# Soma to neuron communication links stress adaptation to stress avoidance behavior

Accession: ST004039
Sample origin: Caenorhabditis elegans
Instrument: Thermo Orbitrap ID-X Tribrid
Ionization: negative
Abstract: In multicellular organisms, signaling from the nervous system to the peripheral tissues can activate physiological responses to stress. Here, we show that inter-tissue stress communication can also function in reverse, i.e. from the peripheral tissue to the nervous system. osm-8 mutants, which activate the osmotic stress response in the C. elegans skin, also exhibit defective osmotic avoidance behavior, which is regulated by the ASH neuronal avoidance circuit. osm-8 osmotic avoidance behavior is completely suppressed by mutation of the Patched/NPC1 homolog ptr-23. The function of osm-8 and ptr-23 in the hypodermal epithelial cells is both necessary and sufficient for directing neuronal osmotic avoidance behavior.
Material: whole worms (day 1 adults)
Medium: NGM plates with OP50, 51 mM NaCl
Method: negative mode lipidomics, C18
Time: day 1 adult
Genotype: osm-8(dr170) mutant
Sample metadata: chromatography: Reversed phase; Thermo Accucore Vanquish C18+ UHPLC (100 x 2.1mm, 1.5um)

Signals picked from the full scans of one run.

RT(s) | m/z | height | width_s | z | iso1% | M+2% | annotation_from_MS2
994 | 1338.129 | 4.1e5 | 6 | 1 | 75 | 33 |
994 | 644.539 | 4.1e5 | 9 | 1 | 50 | 39 |
994 | 1480.108 | 2.4e5 | 6 | 1 | 97 | 52 |
996 | 875.684 | 1.0e6 | 9 | 1 | 59 | - |
996 | 768.590 | 3.8e5 | 8 | 1 | 50 | - |
996 | 796.585 | 2.8e5 | 6 | 1 | 63 | - | PE 40:3, C45H84NO8P [M-H]-
996 | 766.574 | 2.3e5 | 8 | 1 | 31 | - |
999 | 409.405 | 2.9e5 | 8 | - | - | - |
999 | 709.598 | 2.5e5 | 5 | - | - | - | C43H81O7-
1000 | 700.609 | 3.8e6 | 8 | 1 | 48 | 10 | C41H82NO7-
1000 | 640.588 | 1.6e6 | 8 | 1 | 44 | 8 | C39H78NO5-
1000 | 703.583 | 1.3e6 | 8 | 1 | 41 | - |
1000 | 845.674 | 5.9e5 | 8 | 1 | 53 | 15 |
1000 | 676.565 | 5.6e5 | 8 | 1 | 47 | - | C39H79ClNO5-
1000 | 800.570 | 4.7e5 | 8 | 1 | 56 | - |
1000 | 782.612 | 2.5e5 | 6 | 1 | 37 | - |
1002 | 784.585 | 2.7e5 | 8 | - | - | - |
1003 | 623.573 | 1.6e6 | 8 | 1 | 46 | 10 | C38H75N2O4-
1003 | 715.551 | 3.0e5 | 8 | - | - | - |
1003 | 626.547 | 2.9e5 | 6 | - | - | - |
1005 | 665.536 | 4.1e5 | 14 | 1 | 52 | - |
1005 | 817.559 | 4.1e5 | 11 | 1 | 50 | 14 |
1005 | 744.591 | 3.7e5 | 8 | 1 | 45 | - |
1005 | 840.572 | 2.5e5 | 9 | 1 | 47 | - |
1007 | 758.569 | 3.4e6 | 9 | 1 | 48 | 12 |
1007 | 754.575 | 1.2e6 | 8 | 1 | 59 | - | C43H81NO7P-
1007 | 704.559 | 3.3e5 | 8 | 1 | 51 | - |
1008 | 730.575 | 2.6e7 | 8 | 1 | 47 | 11 | C41H81NO7P-
1008 | 858.666 | 1.5e6 | 8 | 1 | 54 | 16 | C48H92NO11-
1008 | 812.578 | 1.0e6 | 11 | 1 | 50 | 15 |
1008 | 1462.157 | 8.1e5 | 6 | 1 | 93 | 50 | C82H163N2O14P2-
1010 | 875.684 | 3.1e6 | 9 | 1 | 54 | 17 |
1011 | 529.462 | 1.0e6 | 8 | 1 | 37 | - |
1011 | 641.518 | 2.7e5 | 6 | - | - | - |
1014 | 784.585 | 6.1e5 | 8 | 1 | 44 | 13 | PE 39:2, C44H84NO8P [M-H]-
1014 | 743.606 | 2.3e5 | 8 | 1 | 50 | - | C42H85N2O6P [M-H]-
1016 | 599.525 | 3.0e5 | 6 | - | - | - |
1017 | 890.692 | 1.1e6 | 8 | 1 | 58 | 20 | C49H96NO12-
1017 | 830.671 | 2.5e5 | 6 | 1 | 48 | - | C47H92NO10-
1019 | 716.559 | 3.9e5 | 9 | 1 | 41 | - | C40H80NO7P [M-H]-
1019 | 907.711 | 3.1e5 | 9 | 1 | 64 | 22 |
1020 | 756.590 | 1.9e6 | 8 | 1 | 47 | 11 | C43H83NO7P-
1020 | 682.598 | 3.4e5 | 8 | 1 | 47 | - |
1022 | 773.617 | 3.5e5 | 8 | 1 | 49 | - | C43H87N2O7P [M-H]-
1026 | 679.551 | 2.7e5 | 14 | 1 | 41 | 11 |
1028 | 703.551 | 3.5e5 | 6 | 1 | 45 | - |
1028 | 423.420 | 2.4e5 | 6 | - | - | - |
1029 | 772.585 | 1.8e6 | 6 | 1 | 51 | 14 |
1029 | 872.682 | 1.6e6 | 8 | 1 | 53 | 16 | C49H94NO11-
1029 | 769.350 | 1.4e6 | 6 | 1 | 33 | - |
1029 | 766.376 | 8.9e5 | 6 | 1 | 35 | - |
1031 | 742.575 | 3.7e6 | 8 | 1 | 49 | - |
1031 | 652.588 | 1.4e6 | 8 | 1 | 53 | - |
1031 | 718.575 | 6.9e5 | 8 | 1 | 39 | 8 |
1031 | 824.578 | 2.9e5 | 11 | 1 | 61 | - |
1031 | 810.601 | 2.3e5 | 8 | 1 | 54 | - | PE 41:3, C46H86NO8P [M-H]-
1032 | 682.598 | 3.0e7 | 8 | 1 | 43 | 10 | C41H80NO6-
1032 | 622.577 | 8.5e6 | 8 | 1 | 41 | 9 |
1032 | 685.573 | 5.9e6 | 8 | 1 | 43 | 10 |
1032 | 756.590 | 1.2e6 | 8 | 1 | 47 | 16 | C43H84NO7P [M-H]-
1032 | 764.601 | 1.0e6 | 8 | 1 | 59 | - |
1032 | 889.700 | 5.8e5 | 8 | 1 | 54 | - | C49H98N2O9P-
1032 | 668.583 | 4.1e5 | 8 | 1 | 49 | - | C40H78NO6-
1032 | 655.563 | 2.7e5 | 8 | 1 | 43 | - |
1032 | 1366.159 | 2.6e5 | 6 | 1 | 73 | - |
1034 | 723.613 | 5.6e6 | 6 | 1 | 49 | 13 | C44H83O7-
1034 | 727.572 | 3.6e6 | 8 | 1 | 41 | 12 |
1034 | 782.560 | 2.0e6 | 6 | 1 | 52 | 15 |
1034 | 658.554 | 1.8e6 | 8 | 1 | 42 | 26 |
1034 | 744.614 | 1.1e6 | 8 | 1 | 46 | 12 |
1034 | 736.570 | 5.5e5 | 6 | 1 | 46 | - |
1034 | 805.617 | 4.0e5 | 6 | - | - | - |
1034 | 661.554 | 3.2e5 | 8 | - | - | - |
1034 | 768.635 | 3.2e5 | 8 | 1 | 44 | - |
1034 | 313.078 | 2.6e5 | 6 | - | - | - |
1035 | 730.547 | 2.7e5 | 14 | 1 | 56 | - |
1038 | 714.625 | 1.1e6 | 8 | 1 | 48 | 12 | C40H81NO5 [M+CH3COO]-
1038 | 654.604 | 4.8e5 | 8 | 1 | 39 | - | C40H80NO5-
1038 | 717.599 | 4.5e5 | 8 | 1 | 42 | - |
1040 | 859.690 | 5.0e5 | 8 | 1 | 52 | 12 | C48H96N2O8P-
1042 | 755.640 | 2.0e6 | 8 | 1 | 50 | 13 |
1042 | 423.420 | 1.0e6 | 8 | 1 | 29 | - |
1042 | 527.447 | 1.0e6 | 8 | 1 | 39 | - |
1042 | 954.685 | 4.9e5 | 8 | 1 | 67 | 20 |
1043 | 872.682 | 5.6e6 | 6 | 1 | 55 | 16 | C49H94NO11-
1043 | 744.591 | 3.0e6 | 8 | 1 | 43 | 11 |
1043 | 772.585 | 1.5e6 | 9 | 1 | 44 | 12 |
1043 | 875.656 | 7.0e5 | 6 | 1 | 57 | 20 |
1043 | 812.660 | 7.0e5 | 6 | 1 | 52 | 16 | C47H90NO9-
1043 | 848.637 | 3.2e5 | 8 | 1 | 59 | 33 |
1043 | 680.583 | 2.5e5 | 6 | - | - | - |
1045 | 742.575 | 3.3e6 | 8 | 1 | 50 | - |
1045 | 824.578 | 2.7e5 | 8 | - | - | - |
1046 | 889.700 | 8.8e5 | 9 | 1 | 56 | 16 | C49H98N2O9P-
1048 | 798.601 | 4.6e5 | 8 | 1 | 46 | - | PE 40:2, C45H86NO8P [M-H]-
1051 | 904.708 | 3.7e5 | 6 | 1 | 58 | - | C50H98NO12-
1052 | 730.547 | 3.0e5 | 8 | 1 | 39 | - |
1054 | 727.572 | 2.8e6 | 8 | 1 | 45 | 11 |
1054 | 921.726 | 2.8e5 | 9 | 1 | 50 | 20 |
1055 | 744.590 | 5.9e6 | 8 | 1 | 46 | 11 |
1055 | 696.614 | 1.0e6 | 6 | 1 | 44 | - | C42H82NO6-
1055 | 826.593 | 6.4e5 | 8 | 1 | 49 | - |
1055 | 679.551 | 4.9e5 | 11 | 1 | 42 | 9 |
1055 | 699.589 | 3.3e5 | 8 | - | - | - |
1058 | 841.640 | 3.9e5 | 6 | - | - | - |
1058 | 654.604 | 3.0e5 | 6 | 1 | 45 | - | C38H77NO3 [M+CH3COO]-
1060 | 728.640 | 6.3e5 | 6 | 1 | 46 | - | C41H83NO5 [M+CH3COO]-
1060 | 731.615 | 2.8e5 | 6 | - | - | - |
1061 | 786.601 | 1.0e6 | 8 | 1 | 46 | - | PE 39:1, C44H86NO8P [M-H]-
1063 | 756.590 | 7.0e5 | 9 | 1 | 50 | - |
1063 | 886.698 | 6.4e5 | 6 | 1 | 66 | - | C50H96NO11-
1066 | 666.604 | 8.4e6 | 6 | 1 | 47 | 11 |
1066 | 669.578 | 2.0e6 | 6 | 1 | 48 | 11 |
1066 | 766.565 | 7.0e5 | 6 | 1 | 63 | 15 |
1066 | 642.559 | 5.3e5 | 6 | 1 | 43 | 37 |
1066 | 728.620 | 3.3e5 | 6 | 1 | 50 | - |
1066 | 606.581 | 2.6e5 | 6 | - | - | - |
1067 | 696.614 | 8.3e6 | 6 | 1 | 50 | 11 | C42H82NO6-
1067 | 699.589 | 2.7e6 | 8 | 1 | 45 | 12 |
1067 | 636.593 | 2.3e6 | 6 | 1 | 47 | 9 |
1067 | 672.570 | 9.7e5 | 8 | 1 | 44 | 26 |
1067 | 437.436 | 9.0e5 | 8 | 1 | 33 | - |
1067 | 796.575 | 8.6e5 | 6 | 1 | 47 | 17 |
1067 | 778.617 | 5.1e5 | 6 | 1 | 45 | - |
1067 | 758.629 | 3.9e5 | 8 | 1 | 53 | 16 |
1069 | 693.567 | 4.6e5 | 11 | 1 | 52 | 14 |
1072 | 728.640 | 4.4e6 | 6 | 1 | 48 | 12 | C41H83NO5 [M+CH3COO]-
1072 | 668.619 | 1.7e6 | 5 | 1 | 46 | 10 | C41H82NO5-
1072 | 731.615 | 1.6e6 | 6 | 1 | 46 | 14 |
1072 | 704.596 | 7.0e5 | 6 | 1 | 39 | 27 | C41H83ClNO5-
1072 | 828.601 | 4.9e5 | 6 | 1 | 64 | 22 |
1072 | 810.643 | 2.8e5 | 6 | 1 | 51 | - |
1072 | 790.655 | 2.3e5 | 6 | - | - | - |
1074 | 786.601 | 1.6e6 | 8 | 1 | 50 | 16 | PE 39:1, C44H86NO8P [M-H]-
1074 | 886.697 | 1.3e6 | 6 | 1 | 58 | 21 | C50H96NO11-
1075 | 758.606 | 5.0e5 | 8 | 1 | 54 | 12 |
1075 | 756.590 | 3.2e5 | 8 | 1 | 43 | - | C43H84NO7P [M-H]-
1078 | 903.716 | 3.9e5 | 9 | 1 | 61 | 18 |
1080 | 651.604 | 5.9e5 | 8 | 1 | 43 | 13 | C40H79N2O4-
1080 | 918.724 | 3.0e5 | 8 | 1 | 61 | - | C51H100NO12-
1086 | 710.630 | 5.3e6 | 6 | 1 | 51 | 11 | C43H84NO6-
1086 | 713.604 | 2.0e6 | 6 | 1 | 47 | 11 |
1086 | 650.609 | 1.3e6 | 6 | 1 | 43 | - |
1086 | 686.585 | 7.4e5 | 6 | 1 | 42 | 30 |
1086 | 810.591 | 6.1e5 | 6 | 1 | 52 | - |
1086 | 758.606 | 4.0e5 | 8 | 1 | 51 | - |
1086 | 792.632 | 3.1e5 | 6 | - | - | - |
1086 | 772.645 | 2.6e5 | 6 | 1 | 65 | - |
1089 | 627.556 | 2.7e5 | 8 | 1 | 39 | - |
1090 | 751.645 | 1.6e6 | 6 | 1 | 50 | - | C46H87O7-
1090 | 668.619 | 1.6e6 | 6 | 1 | 45 | 13 | C41H82NO5-
1090 | 800.616 | 7.6e5 | 8 | 1 | 48 | - |
1090 | 742.656 | 5.0e5 | 8 | 1 | 51 | - | C44H88NO7-
1090 | 671.594 | 3.8e5 | 6 | 1 | 39 | - |
1090 | 681.567 | 2.3e5 | 9 | 1 | 45 | - |
1092 | 900.713 | 3.8e5 | 6 | - | - | - |
1093 | 794.407 | 1.3e6 | 8 | 1 | 45 | - |
1093 | 797.382 | 1.3e6 | 6 | 1 | 40 | - |
1093 | 1002.751 | 4.2e5 | 6 | 1 | 72 | - |
1093 | 655.551 | 2.9e5 | 6 | 1 | 50 | - |
1093 | 856.422 | 2.5e5 | 5 | - | - | - |
1093 | 894.368 | 2.5e5 | 8 | - | - | - |
1095 | 313.078 | 3.8e5 | 6 | - | - | - |
1096 | 710.630 | 3.6e7 | 6 | 1 | 47 | 12 | C43H84NO6-
1096 | 650.608 | 8.4e6 | 6 | 1 | 46 | 11 | C41H81NO4 [M-H]-
1096 | 713.604 | 4.8e6 | 8 | 1 | 46 | 12 |
1096 | 680.619 | 3.0e6 | 6 | 1 | 51 | - | C40H79NO3 [M+CH3COO]-
1096 | 755.603 | 2.5e6 | 9 | 1 | 47 | 12 |
1096 | 686.585 | 1.7e6 | 8 | 1 | 48 | 27 |
1096 | 764.601 | 5.0e5 | 11 | 1 | 41 | - |
1096 | 696.614 | 3.0e5 | 8 | 1 | 42 | - | C42H82NO6-
1096 | 934.879 | 2.8e5 | 6 | 1 | 59 | - |
1096 | 796.667 | 2.3e5 | 6 | 1 | 43 | - |
1098 | 792.632 | 1.1e6 | 8 | 1 | 54 | 16 |
1098 | 810.591 | 1.0e6 | 6 | 1 | 60 | 20 |
1098 | 772.645 | 9.9e5 | 8 | 1 | 52 | 17 |
1098 | 783.671 | 4.6e5 | 6 | 1 | 62 | 11 |
1098 | 683.593 | 2.9e5 | 8 | 1 | 32 | - |
1101 | 742.656 | 1.4e6 | 6 | 1 | 53 | - | C44H88NO7-
1101 | 900.713 | 6.5e5 | 8 | 1 | 48 | 16 |
1101 | 745.630 | 4.8e5 | 8 | 1 | 47 | - |
1101 | 682.635 | 4.2e5 | 5 | 1 | 54 | - |
1113 | 724.645 | 3.7e6 | 8 | 1 | 48 | 13 | C42H83NO4 [M+CH3COO]-
1113 | 755.603 | 1.8e6 | 8 | 1 | 50 | 12 |
1113 | 451.451 | 1.4e6 | 6 | 1 | 30 | - |
1113 | 727.620 | 9.7e5 | 8 | 1 | 44 | - |
1113 | 664.624 | 8.2e5 | 8 | 1 | 43 | - | C42H82NO4-
1113 | 700.601 | 4.0e5 | 8 | 1 | 45 | - |
1113 | 795.628 | 2.9e5 | 6 | 1 | 64 | - |
1113 | 824.607 | 2.6e5 | 8 | - | - | - |
1115 | 694.635 | 5.6e5 | 6 | 1 | 47 | - | C43H84NO5-
1118 | 756.671 | 3.7e5 | 6 | 1 | 55 | - | C45H90NO7-
1118 | 313.078 | 2.4e5 | 9 | - | - | - |
1119 | 682.635 | 4.3e5 | 6 | 1 | 40 | - | C42H84NO5-
1121 | 954.752 | 2.4e5 | 6 | 1 | 59 | - |
1124 | 724.645 | 5.1e6 | 6 | 1 | 47 | 11 | C42H83NO4 [M+CH3COO]-
1124 | 727.620 | 1.7e6 | 6 | 1 | 46 | 12 |
1124 | 664.624 | 1.2e6 | 6 | 1 | 44 | - | C42H82NO4-
1124 | 700.601 | 6.6e5 | 6 | 1 | 41 | 27 |
1124 | 697.609 | 5.0e5 | 8 | 1 | 49 | - |
